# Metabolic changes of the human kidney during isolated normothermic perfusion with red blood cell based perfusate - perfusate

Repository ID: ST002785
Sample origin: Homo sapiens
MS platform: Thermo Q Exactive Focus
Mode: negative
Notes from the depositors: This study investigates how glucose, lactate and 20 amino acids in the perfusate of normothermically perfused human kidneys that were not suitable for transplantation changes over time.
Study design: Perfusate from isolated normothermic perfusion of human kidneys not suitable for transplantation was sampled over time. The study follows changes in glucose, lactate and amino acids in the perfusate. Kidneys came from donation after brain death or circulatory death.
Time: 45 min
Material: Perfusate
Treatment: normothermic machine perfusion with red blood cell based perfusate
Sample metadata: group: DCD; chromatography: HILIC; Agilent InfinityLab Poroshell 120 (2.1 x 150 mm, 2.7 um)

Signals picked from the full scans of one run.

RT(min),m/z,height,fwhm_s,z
13.94,98.967,4.9e4,85,-
13.95,78.958,2.3e5,3,-
13.95,125.900,4.0e4,3,-
13.97,174.893,2.0e5,4,-
13.99,84.009,5.5e4,29,-
14.00,125.900,4.4e4,2,-
14.03,78.958,2.2e5,11,-
14.04,125.900,3.6e4,2,-
14.06,175.016,1.8e5,4,-
14.06,174.895,2.4e5,9,-
14.09,76.970,5.7e4,2,-
14.09,125.900,3.4e4,4,-
14.10,78.958,2.2e5,6,-
14.11,118.999,4.6e4,7,-
14.12,125.900,4.0e4,3,-
14.13,119.070,4.9e4,8,-
14.13,196.915,4.6e4,90,-
14.13,174.893,1.6e5,7,-
14.13,174.907,5.1e4,14,-
14.14,125.900,4.1e4,9,-
14.14,141.062,3.3e4,25,-
14.15,175.019,2.2e5,8,-
14.18,111.009,6.8e4,2,-
14.18,76.970,5.5e4,7,-
14.20,78.958,2.0e5,4,-
14.20,96.977,7.3e4,27,-
14.20,272.924,1.1e5,168,-
14.22,175.019,2.2e5,2,-
14.23,76.970,5.6e4,6,-
14.23,119.070,4.8e4,3,-
14.23,175.017,1.8e5,3,-
14.24,119.000,5.4e4,4,-
14.25,136.991,5.8e4,68,-
14.27,78.958,2.1e5,7,-
14.27,175.005,4.0e4,12,-
14.28,96.977,7.0e4,7,-
14.28,119.069,5.4e4,3,-
14.29,111.020,4.6e4,24,-
14.29,78.958,2.3e5,9,-
14.30,174.896,2.2e5,4,-
14.35,583.975,5.9e4,129,-
14.36,174.893,1.6e5,2,-
14.36,118.999,4.1e4,4,-
14.36,111.009,6.5e4,16,-
14.36,74.033,4.0e4,57,-
14.39,140.986,6.4e4,77,-
14.39,76.970,6.1e4,4,-
14.40,174.894,2.2e5,8,-
14.40,78.959,2.1e5,6,-
14.40,94.990,7.9e4,219,-
14.41,119.071,3.4e4,2,-
14.42,119.000,4.9e4,8,-
14.42,156.892,3.2e4,10,-
14.42,96.977,7.7e4,27,-
14.43,175.019,2.1e5,14,-
14.43,125.900,4.1e4,11,-
14.47,174.907,4.4e4,13,-
14.48,78.958,2.1e5,5,-
14.49,123.022,9.5e4,167,-
14.50,119.069,5.4e4,7,-
14.53,76.970,5.8e4,11,-
14.53,174.895,2.1e5,3,-
14.53,78.959,1.4e5,3,-
14.54,84.009,4.7e4,35,-
14.56,118.999,4.0e4,2,-
14.56,175.018,2.1e5,2,-
14.58,78.958,2.0e5,7,-
14.58,119.001,4.8e4,4,-
14.60,131.071,6.3e4,138,-
14.60,119.070,4.9e4,5,-
14.60,348.103,9.2e4,2,-
14.62,78.958,1.8e5,2,-
14.62,125.900,4.8e4,10,-
14.63,174.892,1.2e5,2,-
14.64,175.020,1.6e5,5,-
14.64,111.009,6.0e4,19,-
14.65,307.876,3.2e4,5,-
14.66,174.895,2.0e5,7,-
14.68,76.970,5.4e4,5,-
14.69,125.900,3.9e4,3,-
14.69,78.959,1.9e5,6,-
14.73,140.986,7.0e4,24,-
14.73,76.970,6.4e4,5,-
14.75,78.958,1.3e5,2,-
14.75,125.900,3.6e4,2,-
14.76,174.908,3.8e4,10,-
14.76,348.104,1.0e5,18,-
14.76,175.023,3.6e4,5,-
14.78,78.958,2.0e5,10,-
14.78,174.893,1.8e5,9,-
14.78,111.009,6.6e4,12,-
14.78,125.900,3.7e4,4,-
14.80,638.006,7.4e4,170,-
14.80,174.907,3.8e4,9,-
14.81,76.970,5.5e4,5,-
14.81,118.999,4.5e4,8,-
14.81,274.916,3.4e4,20,-
14.83,98.967,4.3e4,26,-
14.84,175.018,2.0e5,11,-
14.84,119.069,5.5e4,16,-
